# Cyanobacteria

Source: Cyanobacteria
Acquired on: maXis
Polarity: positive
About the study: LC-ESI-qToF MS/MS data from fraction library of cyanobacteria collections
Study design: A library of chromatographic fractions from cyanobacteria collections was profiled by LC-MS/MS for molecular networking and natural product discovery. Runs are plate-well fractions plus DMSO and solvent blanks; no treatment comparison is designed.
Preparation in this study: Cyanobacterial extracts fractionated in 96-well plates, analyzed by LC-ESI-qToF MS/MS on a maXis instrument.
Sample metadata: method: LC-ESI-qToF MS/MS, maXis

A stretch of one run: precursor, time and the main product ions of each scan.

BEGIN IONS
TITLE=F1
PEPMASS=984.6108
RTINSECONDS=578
149.0979 10
158.9697 9
221.9679 9
226.9480 12
266.0247 8
348.3266 9
357.0844 12
379.2617 10
404.9056 9
430.9120 10
434.1707 10
451.3188 7
493.2676 8
495.1746 7
498.8440 8
507.0387 8
525.3102 9
539.2411 10
555.9229 11
592.8223 10
600.2547 11
613.2376 9
627.5024 8
628.2555 9
630.2475 8
634.8877 9
658.9876 9
659.2827 100
660.2829 52
661.2877 8
683.1827 10
739.0798 9
795.5347 8
868.5292 8
921.8177 8
952.7516 8
END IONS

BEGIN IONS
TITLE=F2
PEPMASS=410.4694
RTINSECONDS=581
142.1291 9
145.1033 9
150.1352 8
174.1382 9
245.0599 9
255.2108 8
279.2113 8
323.2298 16
329.2366 9
340.1705 14
365.2775 8
371.1703 11
373.2899 11
407.3608 8
408.3645 6
410.4724 100
END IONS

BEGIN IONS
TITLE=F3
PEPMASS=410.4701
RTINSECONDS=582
93.0710 7
123.0513 8
149.1345 9
323.2210 8
324.2250 8
325.2580 7
341.2025 8
341.2505 8
372.2021 8
372.3289 8
408.1866 7
408.3734 8
410.4693 100
END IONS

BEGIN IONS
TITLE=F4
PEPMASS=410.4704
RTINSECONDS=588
156.0052 8
158.1904 7
187.1470 10
212.0937 10
223.0993 10
235.0357 8
243.1848 8
251.0657 9
313.2885 11
331.1750 7
341.1108 9
345.9024 8
392.4246 8
408.2932 7
408.4500 8
408.8805 10
410.4718 100
END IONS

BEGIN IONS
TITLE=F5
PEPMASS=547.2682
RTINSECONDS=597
133.0835 5
306.9067 6
309.1142 5
355.9877 5
420.2227 5
447.1839 21
459.2224 5
460.2579 8
461.1963 5
461.2633 5
462.1913 7
473.1978 17
474.2343 7
475.2133 20
476.2141 10
476.2534 12
477.2237 6
481.2589 8
488.2173 10
488.2523 5
489.2307 15
491.2442 6
504.2544 11
507.2950 5
515.2372 13
516.2485 6
517.2500 9
519.2436 5
519.2825 8
520.2737 7
532.2440 12
544.3239 5
545.3407 8
545.3715 5
545.4203 5
547.2699 100
END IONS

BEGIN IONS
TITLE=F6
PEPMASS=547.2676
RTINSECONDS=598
118.9706 5
130.1609 5
176.1189 6
186.0868 5
229.1719 7
259.0854 6
331.1861 6
359.3150 5
403.2421 6
421.2311 5
442.7815 6
448.2552 5
460.2437 6
461.2679 5
473.1969 13
474.2274 5
475.2066 6
476.2206 18
476.2665 10
477.2250 6
481.2603 7
487.2460 17
487.3236 6
491.2416 12
503.2553 5
504.2536 11
505.2457 7
516.2474 7
517.2574 11
518.2192 5
518.2645 5
519.2747 5
520.2688 10
527.8185 5
545.3629 6
547.2700 100
END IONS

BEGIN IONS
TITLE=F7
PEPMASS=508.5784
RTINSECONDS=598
171.0634 6
203.1073 6
226.9448 6
252.8825 6
257.1413 8
287.1454 7
352.7993 6
372.1643 6
375.1651 6
423.1245 6
460.2253 7
492.5500 9
493.5612 4
493.8345 6
494.5512 6
506.4124 8
506.5244 6
508.5787 100
END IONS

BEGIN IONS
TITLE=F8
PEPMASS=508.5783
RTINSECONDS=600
129.9861 5
199.0939 5
254.2991 8
256.2966 5
271.1557 8
284.3428 5
302.1830 8
311.2523 6
323.0903 5
349.7702 4
357.4084 5
369.9214 5
376.9016 5
391.9045 5
438.2365 5
441.2456 6
441.3083 5
443.7749 4
480.2580 6
482.7867 5
485.9360 6
496.3984 7
505.3422 5
505.4139 5
508.5789 100
END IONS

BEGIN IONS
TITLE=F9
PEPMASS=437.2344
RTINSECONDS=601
101.0038 10
129.9884 8
153.9069 6
155.0646 10
226.9508 6
239.1546 12
252.8667 9
301.1738 7
320.8640 6
370.2010 7
394.2604 8
397.3171 6
435.1756 9
435.2178 5
435.2504 7
435.3210 7
437.2369 100
END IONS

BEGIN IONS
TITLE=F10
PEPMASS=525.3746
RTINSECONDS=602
112.9698 1
138.0586 1
184.8878 2
193.1185 1
227.2044 2
239.1268 2
270.3184 2
322.8578 1
483.3335 2
510.3971 2
522.5961 67
523.0516 1
523.6004 31
525.3753 100
END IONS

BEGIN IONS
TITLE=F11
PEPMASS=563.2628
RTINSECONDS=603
133.1018 5
158.9649 5
173.0829 5
226.9554 14
248.0977 4
263.1604 5
294.9355 10
362.9289 10
430.9133 8
447.2485 6
452.2168 6
453.2128 4
475.2580 7
476.2460 10
477.2560 5
479.2363 8
480.2491 11
486.2256 4
488.1718 5
488.2210 7
489.2236 6
492.2079 16
493.2050 5
495.2910 10
503.2469 25
504.2476 54
505.2531 16
506.2805 9
507.2617 5
531.2577 5
535.2571 11
536.2644 4
560.3529 5
561.3196 9
561.3914 13
563.2653 100
END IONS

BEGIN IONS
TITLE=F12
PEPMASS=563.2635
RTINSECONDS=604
158.9610 4
196.9904 5
226.9514 11
245.1377 4
260.8951 4
263.1276 4
294.9349 10
362.9326 6
420.2319 4
424.8967 7
427.2444 4
430.9086 5
452.2108 6
461.2372 4
469.2347 4
475.2139 12
477.2791 6
479.2409 12
491.2721 6
492.7289 5
496.3361 5
503.2416 26
504.2511 40
505.2518 12
506.2612 6
508.2902 5
514.2440 4
517.2089 4
519.2341 4
532.2468 15
533.2226 4
534.2748 4
537.2515 7
561.3051 4
561.3956 8
563.2658 100
END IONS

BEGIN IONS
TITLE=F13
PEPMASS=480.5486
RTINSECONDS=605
110.0758 3
123.1199 4
200.9518 3
202.0451 3
228.2675 2
242.2849 5
252.2025 3
255.1633 3
337.2040 3
349.0190 4
401.2264 3
413.2775 3
415.1548 3
441.3296 4
464.4191 3
473.6993 3
477.2188 3
477.2840 3
478.3760 3
478.5110 3
480.5504 100
END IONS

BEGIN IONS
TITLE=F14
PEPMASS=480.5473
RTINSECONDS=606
177.1585 4
226.2558 5
239.1455 5
242.8438 5
256.3027 6
281.9084 6
311.2596 5
339.3638 5
403.1823 4
436.2393 4
441.3021 9
441.7897 5
476.7234 4
477.2572 3
478.2238 4
478.8115 6
480.5503 100
END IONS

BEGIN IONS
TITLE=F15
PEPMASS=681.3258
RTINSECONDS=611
146.1217 11
153.2016 10
183.1125 12
221.1420 11
226.9487 16
235.2131 11
265.1853 10
299.0674 10
306.9034 13
320.8622 11
355.0799 12
366.1419 11
425.2030 10
438.1079 12
492.1954 10
492.2660 12
493.2556 11
510.3483 12
521.2816 12
522.1961 11
549.1316 11
558.2449 10
575.2661 17
579.2905 10
580.3015 23
581.2910 14
593.2999 12
594.3123 26
595.3297 20
597.0295 11
645.3124 12
661.4371 13
677.4696 15
678.4693 18
679.3985 21
681.3272 100
END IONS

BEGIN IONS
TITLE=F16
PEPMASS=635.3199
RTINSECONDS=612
158.9646 21
159.9678 6
174.9509 7
191.1132 6
226.9530 29
239.1609 7
263.1247 7
269.2226 6
335.0767 7
362.9267 17
389.8548 7
430.9159 12
431.9172 11
461.2325 10
461.2977 7
475.2688 9
487.2680 8
506.2651 6
521.2867 8
533.2541 15
535.2612 6
535.3625 7
561.2857 42
562.2766 19
563.2991 14
564.3257 7
569.3188 15
575.3071 8
578.2814 13
588.6249 7
593.2646 6
607.2948 13
608.2844 12
608.3237 11
633.5609 6
635.3228 100
END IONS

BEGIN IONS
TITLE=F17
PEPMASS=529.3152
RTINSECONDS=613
123.1199 42
165.0879 44
226.9539 43
247.2053 50
270.9856 61
286.9971 62
362.9180 51
393.3640 44
460.8447 49
463.1890 60
463.2618 54
486.7748 55
488.8848 50
518.3345 55
521.3594 58
525.2900 82
526.2921 70
526.8406 70
527.2911 79
527.3344 70
527.8141 44
529.3105 100
END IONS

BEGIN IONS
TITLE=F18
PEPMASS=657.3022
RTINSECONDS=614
158.9650 1
159.9653 2
171.9184 1
226.9539 1
247.2022 1
249.1021 1
252.8759 1
271.0807 1
320.9656 1
369.1447 2
373.2365 2
375.9521 1
442.1831 1
448.9004 1
469.2354 1
469.9082 1
470.2060 2
483.2030 2
484.2358 1
485.2570 1
519.1442 1
524.8530 2
539.2399 4
540.2559 2
541.2347 3
542.8580 1
579.2660 2
585.2811 4
586.2852 2
587.2995 2
611.2499 2
653.7476 1
654.4296 1
655.3871 1
655.4789 1
657.3044 100
END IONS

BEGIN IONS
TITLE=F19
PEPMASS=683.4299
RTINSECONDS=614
154.9928 7
158.9688 10
226.9526 19
252.8832 6
257.1478 10
281.1304 8
284.2794 11
296.2037 7
311.3031 13
319.1390 9
320.2315 7
338.2685 7
346.7955 10
405.9566 8
427.2656 9
430.9018 9
489.3867 10
515.9296 8
519.3256 7
533.3154 8
569.2077 8
593.3181 9
601.2757 10
613.3541 5
614.3493 10
621.4661 8
635.3055 8
639.3854 8
650.9315 10
657.3196 9
665.4271 9
673.3052 11
681.3162 9
681.3596 10
681.4333 6
683.4301 100
END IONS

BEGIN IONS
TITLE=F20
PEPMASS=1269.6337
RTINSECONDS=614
634.3160 6
635.3233 100
636.3262 38
637.3267 11
638.3343 2
END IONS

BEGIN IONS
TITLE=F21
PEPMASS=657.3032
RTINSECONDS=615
184.8917 1
207.2612 1
226.9508 1
251.1325 1
252.1807 1
252.8684 1
261.1432 1
317.1088 1
407.9965 1
415.1106 1
456.8553 1
469.2000 1
470.2041 1
484.1959 1
484.2233 1
489.3077 1
512.9010 1
522.9015 1
525.2774 1
539.2407 4
540.2402 2
541.2225 1
541.2384 1
542.2094 1
542.2527 1
543.2294 1
561.2876 1
567.0970 1
583.2726 1
585.2855 4
586.2858 1
650.1399 1
651.2975 1
655.4513 1
655.6676 1
657.3062 100
END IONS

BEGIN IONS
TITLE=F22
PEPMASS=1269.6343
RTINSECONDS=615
634.3148 3
635.3242 100
636.3273 44
637.3282 11
END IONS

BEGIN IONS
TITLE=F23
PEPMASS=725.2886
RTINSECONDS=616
150.1257 5
226.9540 5
242.9246 6
252.8796 8
289.9145 7
324.3370 5
338.9132 5
426.8875 5
469.2012 6
510.2146 5
534.5712 6
535.2985 6
557.2581 5
571.0614 5
585.2883 11
587.2741 5
589.2774 5
592.8401 5
598.9456 5
599.1647 6
633.2214 6
636.3196 5
642.4594 6
657.1567 5
657.3035 100
658.3069 50
659.3060 9
660.3198 7
662.0433 5
679.2816 17
680.2907 14
681.2863 7
697.3130 5
722.5205 12
723.4570 6
723.4998 6
END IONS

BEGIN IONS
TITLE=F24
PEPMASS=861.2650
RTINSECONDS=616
215.0667 12
223.1384 9
226.9509 17
231.0906 10
233.0784 8
243.9525 9
265.9671 7
321.8625 9
327.1639 9
352.8932 8
362.9236 8
388.8533 9
420.2315 7
451.8657 7
461.0417 12
494.5740 8
527.3574 9
541.2134 8
575.8035 7
611.2681 9
642.3130 11
657.2415 8
657.3048 100
658.3134 26
659.0663 10
659.3074 16
679.2838 28
681.7394 8
702.2726 8
725.2844 25
726.2795 18
728.4722 10
785.2250 8
856.5681 7
859.5389 75
859.6228 11
END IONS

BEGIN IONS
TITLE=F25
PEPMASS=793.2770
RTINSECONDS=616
130.1565 6
158.9651 7
192.2017 7
217.1030 6
226.9548 8
252.8765 7
301.2018 7
320.8642 10
320.8945 7
326.0597 7
346.1659 6
365.1222 6
454.8872 8
494.5872 6
580.4021 6
601.2742 8
608.8839 6
623.7509 6
635.3198 7
655.8360 6
657.3057 100
658.3085 43
659.3113 15
660.2892 6
667.3541 6
679.2933 5
685.2255 6
705.4512 6
725.5583 7
727.2963 6
727.4779 15
728.4634 9
741.2155 6
750.4010 6
776.9650 7
789.4503 7
END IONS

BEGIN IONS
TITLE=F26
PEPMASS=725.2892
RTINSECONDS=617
129.9907 7
184.8916 6
226.9539 12
252.8795 7
302.1211 8
308.8905 5
309.1844 6
318.8724 7
336.9335 6
344.1136 5
346.8066 6
376.2069 6
384.9231 7
389.1832 6
427.2409 6
429.8984 6
470.3139 5
492.2086 5
518.2694 9
541.2270 6
550.7371 6
585.2983 9
592.8159 6
647.8529 5
649.1453 6
657.3047 100
657.3774 7
658.3127 57
659.3218 6
670.4318 8
675.7140 7
679.2820 14
679.4907 5
680.3018 9
721.5096 5
722.5148 14
END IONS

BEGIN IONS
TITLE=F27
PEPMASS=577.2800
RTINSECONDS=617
226.9475 9
252.8763 8
292.2300 12
306.9021 20
332.9525 7
421.2347 17
422.2491 8
433.2119 10
442.8823 9
448.2428 8
449.2716 9
450.2719 11
455.2436 8
474.2065 8
476.2165 14
488.2398 11
489.0125 8
491.2420 8
495.1360 8
503.2401 45
503.4164 8
504.2425 16
505.2589 9
507.8021 11
508.1340 8
509.0856 8
515.9160 9
521.2868 8
542.3574 8
548.8984 9
549.2861 59
550.2847 24
551.2812 9
574.6384 15
575.3766 25
577.2830 100
END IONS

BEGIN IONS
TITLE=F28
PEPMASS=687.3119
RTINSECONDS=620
158.9615 9
226.9509 12
255.9013 9
265.9701 8
329.2368 9
362.8019 8
372.1797 8
429.0939 8
469.9296 8
473.2705 8
499.2051 8
509.1905 30
523.2014 10
540.3196 8
541.2110 12
543.2103 8
551.9799 10
556.2468 15
599.2520 9
601.2728 9
610.2661 16
613.3162 15
615.3584 8
628.3016 10
655.2823 16
656.2851 20
657.2990 12
658.2892 8
662.2782 8
674.3124 10
683.4302 18
683.7252 8
684.4372 23
685.4434 13
685.7198 8
687.3155 100
END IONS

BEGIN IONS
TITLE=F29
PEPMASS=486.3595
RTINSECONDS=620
133.0353 12
160.9762 18
166.0867 18
219.1397 14
226.9463 11
255.2872 17
273.0634 13
276.1041 13
420.9372 12
480.1798 12
483.2497 10
483.5478 9
484.2842 14
484.3382 12
484.4327 12
486.3640 100
END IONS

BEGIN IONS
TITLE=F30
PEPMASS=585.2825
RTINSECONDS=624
129.9858 1
158.9646 2
185.1537 2
205.0830 1
226.9568 1
243.0262 1
273.1647 1
311.3009 1
319.2342 1
364.9308 1
386.2117 1
409.0772 1
428.2070 1
457.2914 1
473.0227 1
488.2632 1
507.3568 1
536.3793 1
538.2385 1
538.7789 1
539.3010 1
542.2631 1
554.3659 1
558.3253 1
561.2758 1
564.8224 1
582.3400 1
582.3994 1
583.2502 1
583.3126 3
585.2816 100
END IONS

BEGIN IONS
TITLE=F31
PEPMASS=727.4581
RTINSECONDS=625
145.0839 8
184.8896 8
226.9553 9
307.1048 10
325.0639 12
415.1294 9
428.7220 8
470.2867 9
484.2082 14
503.9465 7
524.8156 6
534.2565 10
535.3151 10
563.2972 62
564.2996 14
565.3072 7
585.2815 10
586.2853 7
657.3023 41
657.3574 9
658.3052 20
659.3034 13
660.7972 8
679.2891 5
680.2783 12
681.2910 8
725.2825 9
725.4099 7
725.5245 7
727.4551 100
END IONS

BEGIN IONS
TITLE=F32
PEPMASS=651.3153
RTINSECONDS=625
226.9507 5
252.8725 3
263.1583 3
264.1614 3
362.9166 4
378.9091 3
379.9194 3
436.2154 4
449.2346 3
463.2039 4
464.2088 4
471.4139 3
477.2228 11
478.2325 6
487.2568 4
521.2784 4
550.2529 6
561.2904 3
562.1626 3
563.2679 3
564.2750 4
565.2745 4
577.2847 6
578.2846 31
579.2931 10
580.3064 4
585.2830 56
586.2834 22
587.2941 4
591.2791 3
607.2608 10
607.3297 4
608.2657 4
633.3071 4
649.4521 7
651.3165 100
END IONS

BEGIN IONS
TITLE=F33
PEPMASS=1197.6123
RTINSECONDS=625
226.9521 4
362.9242 5
430.9103 2
498.9036 3
561.2751 4
562.2904 4
563.2999 100
564.3015 38
565.3086 12
566.3001 2
585.2820 5
587.3011 2
634.3044 3
634.8743 5
635.3213 57
636.3220 20
637.3303 5
657.2956 2
658.2949 2
END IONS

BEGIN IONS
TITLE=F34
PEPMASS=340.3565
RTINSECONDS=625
165.0798 5
177.1104 6
268.2464 4
271.1553 5
316.3179 6
321.3072 4
327.1895 5
337.1411 4
338.1102 4
338.3335 4
340.3575 100
END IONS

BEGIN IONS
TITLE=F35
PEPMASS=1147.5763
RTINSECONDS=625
158.9646 6
226.9421 8
242.9245 6
362.9229 4
430.9160 7
463.1108 5
468.8937 4
503.9153 6
538.2340 5
554.8909 4
572.4444 4
583.8725 6
584.1703 5
584.7766 5
585.2837 100
586.2833 31
587.2901 4
587.5424 4
609.2651 6
625.8881 6
635.3259 5
636.3251 5
649.3210 5
651.3177 13
654.3516 6
657.3009 5
658.3181 5
689.9411 5
728.7922 4
772.4810 5
835.7805 4
941.8113 5
953.8575 4
975.3248 5
1007.4080 5
1012.7529 5
END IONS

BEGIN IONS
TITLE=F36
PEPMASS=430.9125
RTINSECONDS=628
133.1019 9
158.9647 22
163.1450 8
177.1214 10
184.8829 7
226.9504 100
227.9548 8
228.9596 6
243.2160 6
259.1142 6
319.0322 6
325.8977 7
329.1798 8
361.2266 7
375.1921 7
384.2750 10
395.3677 6
415.2512 9
415.3413 10
428.2869 10
429.1838 7
429.3162 14
END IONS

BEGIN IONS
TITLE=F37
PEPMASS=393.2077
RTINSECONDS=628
158.0829 7
158.9637 5
226.9478 12
246.8486 7
362.6995 7
391.1919 6
391.2431 6
393.2099 100
END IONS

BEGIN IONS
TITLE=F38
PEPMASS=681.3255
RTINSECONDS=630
133.0882 6
135.0031 5
166.0970 5
175.0931 6
226.9548 5
254.8710 6
275.1658 5
379.9103 5
433.2393 5
465.2270 13
479.2458 11
480.2532 14
495.2734 6
503.2458 37
505.2277 8
527.2384 6
549.2812 17
550.2844 11
565.2680 8
577.2799 7
593.2800 71
594.2781 32
595.2806 12
608.3019 11
609.2975 6
610.2939 5
613.3254 6
614.3389 6
615.3391 6
616.3961 5
645.8991 7
649.3233 6
650.3107 10
678.4833 8
678.5239 8
681.3290 100
END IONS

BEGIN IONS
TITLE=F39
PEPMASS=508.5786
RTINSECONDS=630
169.0444 4
185.8834 4
217.8983 3
226.9539 8
236.9286 3
242.9276 4
243.2038 3
255.0490 3
256.3026 4
265.9573 3
268.1201 3
270.3219 4
274.8061 4
287.0748 3
303.9401 3
309.1285 3
376.8751 3
386.7646 4
407.1927 4
437.2378 4
438.2413 8
438.6539 3
439.1539 4
441.2951 14
442.3047 16
442.8782 4
443.8085 4
446.7021 4
449.8033 4
465.3026 4
503.3227 4
505.3430 4
506.4775 3
506.7981 3
507.0580 4
508.5811 100
END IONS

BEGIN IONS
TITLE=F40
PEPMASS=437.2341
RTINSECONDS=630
145.1011 7
184.8951 8
252.8795 6
287.2772 6
299.8182 6
301.1795 5
306.2205 7
320.8574 4
346.7956 7
356.1383 6
371.1593 7
434.2258 6
434.2648 5
434.5161 5
435.1220 10
435.2282 5
435.2753 5
435.3380 7
437.2356 100
END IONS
